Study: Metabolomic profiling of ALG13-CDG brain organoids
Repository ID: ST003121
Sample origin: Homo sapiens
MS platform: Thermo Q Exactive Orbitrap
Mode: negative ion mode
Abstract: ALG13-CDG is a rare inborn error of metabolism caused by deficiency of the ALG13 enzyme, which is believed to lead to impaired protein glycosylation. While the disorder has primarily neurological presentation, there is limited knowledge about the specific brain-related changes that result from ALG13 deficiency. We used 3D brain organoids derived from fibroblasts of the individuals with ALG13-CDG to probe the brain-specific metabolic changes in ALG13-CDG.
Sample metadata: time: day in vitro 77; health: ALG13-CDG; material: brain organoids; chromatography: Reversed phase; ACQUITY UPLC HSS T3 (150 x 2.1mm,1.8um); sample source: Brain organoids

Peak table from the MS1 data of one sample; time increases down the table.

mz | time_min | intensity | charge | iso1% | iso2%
161.082 | 15.29 | 7.6e5 | - | - | -
145.087 | 15.35 | 1.4e7 | - | - | -
178.973 | 15.35 | 7.6e5 | - | - | -
133.014 | 15.36 | 1.3e7 | - | - | -
145.087 | 15.37 | 1.4e7 | - | - | -
119.035 | 15.38 | 4.4e6 | - | - | -
145.087 | 15.39 | 1.5e7 | - | - | -
145.014 | 15.39 | 3.1e6 | - | - | -
116.929 | 15.42 | 1.7e7 | - | - | -
130.944 | 15.43 | 1.1e7 | - | - | -
165.019 | 15.43 | 1.1e6 | 1 | 10 | -
133.014 | 15.47 | 1.4e7 | - | - | -
127.001 | 15.47 | 1.5e6 | - | - | -
227.090 | 15.51 | 5.8e5 | - | - | -
143.035 | 15.52 | 8.1e6 | - | - | -
122.025 | 15.53 | 2.8e6 | - | - | -
116.929 | 15.57 | 1.7e7 | - | - | -
133.014 | 15.59 | 9.3e6 | - | - | -
130.944 | 15.60 | 1.1e7 | - | - | -
116.921 | 15.60 | 3.3e6 | - | - | -
173.009 | 15.61 | 7.6e6 | 1 | 6 | -
119.035 | 15.61 | 4.3e6 | - | - | -
132.924 | 15.61 | 3.2e6 | - | - | -
129.019 | 15.61 | 2.7e6 | 1 | 6 | -
143.035 | 15.63 | 1.2e7 | - | - | -
210.150 | 15.64 | 7.4e5 | - | - | -
143.035 | 15.67 | 1.4e7 | 1 | 7 | -
200.093 | 15.67 | 4.2e6 | 1 | 10 | -
212.075 | 15.68 | 1.4e7 | - | - | -
99.045 | 15.69 | 3.4e6 | - | - | -
186.114 | 15.69 | 1.5e6 | 1 | 9 | -
119.035 | 15.70 | 4.4e6 | - | - | -
158.082 | 15.70 | 8.6e5 | - | - | -
212.075 | 15.72 | 1.3e7 | - | - | -
143.035 | 15.72 | 1.2e7 | - | - | -
173.009 | 15.75 | 6.3e6 | - | - | -
664.118 | 15.75 | 1.3e6 | 1 | 24 | -
426.022 | 15.80 | 1.5e7 | 1 | 11 | -
130.944 | 15.80 | 1.0e7 | - | - | -
133.014 | 15.80 | 1.0e7 | - | - | -
448.004 | 15.80 | 8.4e5 | 1 | 14 | -
440.133 | 15.81 | 1.1e6 | 1 | 20 | -
141.017 | 15.81 | 1.6e7 | - | - | -
78.959 | 15.81 | 1.1e6 | - | - | -
266.900 | 15.82 | 1.2e6 | 1 | 11 | -
156.075 | 15.82 | 6.6e5 | - | - | -
151.040 | 15.82 | 5.1e5 | - | - | -
191.020 | 15.83 | 1.4e7 | - | - | -
143.035 | 15.84 | 9.2e6 | - | - | -
166.975 | 15.84 | 2.8e6 | 1 | 3 | -
219.563 | 15.85 | 1.2e6 | 2 | 24 | -
378.097 | 15.85 | 7.5e5 | 1 | 16 | -
339.991 | 15.86 | 7.5e5 | - | - | -
116.929 | 15.87 | 1.4e7 | - | - | -
143.035 | 15.87 | 5.9e6 | - | - | -
119.035 | 15.88 | 4.9e6 | - | - | -
99.082 | 15.88 | 5.6e5 | - | - | -
133.014 | 15.91 | 1.0e7 | - | - | -
142.051 | 15.91 | 8.5e5 | - | - | -
121.030 | 15.94 | 9.9e6 | - | - | -
268.119 | 15.94 | 6.8e6 | 1 | 14 | -
286.238 | 15.96 | 5.9e5 | - | - | -
121.030 | 15.97 | 1.5e7 | - | - | -
133.014 | 15.98 | 9.0e6 | - | - | -
338.988 | 16.00 | 1.1e7 | - | - | -
127.077 | 16.01 | 3.5e6 | - | - | -
116.929 | 16.02 | 1.4e7 | - | - | -
133.014 | 16.02 | 8.8e6 | - | - | -
175.061 | 16.02 | 8.3e6 | - | - | -
360.970 | 16.03 | 9.8e5 | - | - | -
193.024 | 16.05 | 9.3e5 | - | - | -
184.098 | 16.05 | 6.6e5 | - | - | -
111.009 | 16.06 | 3.0e6 | 1 | 6 | -
203.033 | 16.08 | 8.4e5 | - | - | -
130.944 | 16.09 | 1.1e7 | - | - | -
133.014 | 16.09 | 9.0e6 | - | - | -
192.023 | 16.09 | 4.4e6 | - | - | -
119.035 | 16.10 | 5.1e6 | - | - | -
141.017 | 16.12 | 1.6e7 | - | - | -
119.035 | 16.13 | 4.9e6 | - | - | -
175.061 | 16.14 | 1.2e7 | 1 | 8 | 1
132.924 | 16.14 | 3.6e6 | - | - | -
175.061 | 16.19 | 1.2e7 | - | - | -
141.017 | 16.20 | 1.5e7 | - | - | -
116.929 | 16.21 | 1.6e7 | - | - | -
100.934 | 16.21 | 5.1e6 | - | - | -
212.075 | 16.23 | 1.4e7 | - | - | -
130.944 | 16.26 | 1.2e7 | - | - | -
141.017 | 16.27 | 1.6e7 | - | - | -
133.014 | 16.27 | 9.3e6 | - | - | -
156.103 | 16.27 | 4.0e6 | - | - | -
172.098 | 16.27 | 3.9e6 | 1 | 8 | -
131.071 | 16.27 | 3.9e6 | - | - | -
170.119 | 16.27 | 2.3e6 | - | - | -
198.114 | 16.28 | 1.3e6 | 1 | 11 | -
130.944 | 16.29 | 1.1e7 | - | - | -
288.181 | 16.29 | 1.8e6 | 1 | 16 | -
119.035 | 16.34 | 5.1e6 | - | - | -
145.087 | 16.37 | 3.9e6 | - | - | -
130.944 | 16.39 | 1.1e7 | - | - | -
116.929 | 16.40 | 1.4e7 | - | - | -
134.895 | 16.43 | 4.3e6 | - | - | -
194.095 | 16.46 | 5.8e5 | 1 | 10 | 38
212.075 | 16.47 | 1.4e7 | - | - | -
141.017 | 16.51 | 1.1e7 | - | - | -
130.944 | 16.52 | 1.0e7 | - | - | -
270.135 | 16.52 | 1.4e6 | - | - | -
119.035 | 16.55 | 4.6e6 | - | - | -
159.103 | 16.56 | 9.1e6 | - | - | -
157.087 | 16.56 | 4.7e6 | - | - | -
136.892 | 16.56 | 2.3e6 | - | - | -
133.014 | 16.59 | 5.9e6 | - | - | -
132.924 | 16.59 | 2.8e6 | - | - | -
116.921 | 16.59 | 2.6e6 | - | - | -
135.895 | 16.59 | 8.2e5 | - | - | -
134.895 | 16.60 | 7.5e6 | - | - | -
141.017 | 16.63 | 1.1e7 | - | - | -
157.087 | 16.65 | 6.1e6 | - | - | -
130.944 | 16.67 | 1.0e7 | - | - | -
87.045 | 16.71 | 1.7e7 | - | - | -
116.929 | 16.74 | 1.3e7 | - | - | -
130.944 | 16.74 | 1.1e7 | - | - | -
141.017 | 16.74 | 1.1e7 | - | - | -
133.014 | 16.74 | 5.9e6 | - | - | -
158.091 | 16.74 | 5.6e5 | - | - | -
116.921 | 16.82 | 3.0e6 | - | - | -
369.275 | 16.83 | 5.4e5 | - | - | -
133.014 | 16.85 | 6.2e6 | - | - | -
132.924 | 16.85 | 3.4e6 | - | - | -
116.929 | 16.86 | 1.5e7 | - | - | -
155.072 | 16.90 | 9.3e6 | - | - | -
155.072 | 16.94 | 9.9e6 | - | - | -
155.072 | 16.97 | 1.0e7 | 1 | 9 | -
111.082 | 16.97 | 2.5e6 | - | - | -
212.075 | 16.98 | 1.4e7 | - | - | -
130.944 | 16.98 | 1.1e7 | - | - | -
133.014 | 16.98 | 6.1e6 | - | - | -
160.106 | 16.98 | 4.6e6 | - | - | -
119.035 | 16.98 | 4.6e6 | - | - | -
132.924 | 16.98 | 2.9e6 | - | - | -
192.067 | 16.98 | 2.0e6 | 1 | 9 | -
241.106 | 16.99 | 7.4e5 | 1 | 12 | -
338.988 | 17.05 | 1.7e6 | - | - | -
205.035 | 17.07 | 1.9e6 | 1 | 8 | -
132.924 | 17.08 | 3.2e6 | - | - | -
116.921 | 17.08 | 3.1e6 | - | - | -
116.929 | 17.10 | 1.5e7 | - | - | -
129.056 | 17.10 | 6.0e6 | - | - | -
116.929 | 17.12 | 1.6e7 | - | - | -
130.944 | 17.12 | 1.2e7 | - | - | -
141.017 | 17.12 | 1.1e7 | - | - | -
133.014 | 17.12 | 6.5e6 | - | - | -
119.035 | 17.12 | 5.2e6 | - | - | -
129.056 | 17.13 | 1.1e7 | - | - | -
168.103 | 17.18 | 6.5e5 | 1 | 10 | -
145.087 | 17.20 | 4.2e6 | - | - | -
119.035 | 17.22 | 5.0e6 | - | - | -
133.014 | 17.23 | 6.5e6 | - | - | -
157.087 | 17.23 | 3.5e6 | - | - | -
132.924 | 17.23 | 3.3e6 | - | - | -
116.929 | 17.25 | 1.6e7 | - | - | -
212.075 | 17.25 | 1.4e7 | - | - | -
119.035 | 17.26 | 4.4e6 | - | - | -
187.098 | 17.30 | 3.4e6 | 1 | 9 | -
143.108 | 17.30 | 2.6e6 | - | - | -
320.047 | 17.30 | 7.5e5 | - | - | -
211.059 | 17.30 | 5.6e5 | 1 | 11 | -
356.023 | 17.32 | 6.1e5 | 1 | 13 | 36
116.929 | 17.34 | 1.5e7 | - | - | -
145.087 | 17.34 | 8.6e6 | - | - | -
304.078 | 17.36 | 9.4e5 | - | - | -
145.087 | 17.38 | 1.1e7 | - | - | -
132.924 | 17.38 | 3.1e6 | - | - | -
119.035 | 17.40 | 5.5e6 | - | - | -
145.087 | 17.43 | 1.2e7 | - | - | -
159.103 | 17.45 | 8.0e6 | - | - | -
133.014 | 17.46 | 6.5e6 | - | - | -
119.035 | 17.46 | 5.1e6 | - | - | -
145.087 | 17.47 | 1.4e7 | - | - | -
132.924 | 17.47 | 3.1e6 | - | - | -
119.035 | 17.50 | 4.2e6 | - | - | -
146.091 | 17.51 | 1.1e6 | 1 | 9 | -
141.017 | 17.55 | 9.3e6 | - | - | -
116.929 | 17.57 | 1.6e7 | - | - | -
144.067 | 17.57 | 3.4e6 | - | - | -
133.014 | 17.58 | 6.2e6 | - | - | -
165.019 | 17.58 | 4.0e6 | 1 | 9 | -
286.129 | 17.58 | 1.6e6 | 1 | 14 | -
119.035 | 17.59 | 5.2e6 | - | - | -
87.045 | 17.62 | 1.7e7 | - | - | -
145.087 | 17.64 | 1.1e7 | - | - | -
289.067 | 17.64 | 1.8e6 | - | - | -
130.944 | 17.67 | 1.3e7 | - | - | -
133.014 | 17.67 | 6.9e6 | - | - | -
119.035 | 17.67 | 4.8e6 | - | - | -
142.124 | 17.67 | 1.5e6 | 1 | 10 | -
132.924 | 17.67 | 3.5e6 | - | - | -
116.929 | 17.69 | 1.4e7 | - | - | -
285.073 | 17.70 | 4.5e6 | 1 | 11 | -
401.060 | 17.70 | 1.5e6 | 1 | 13 | -
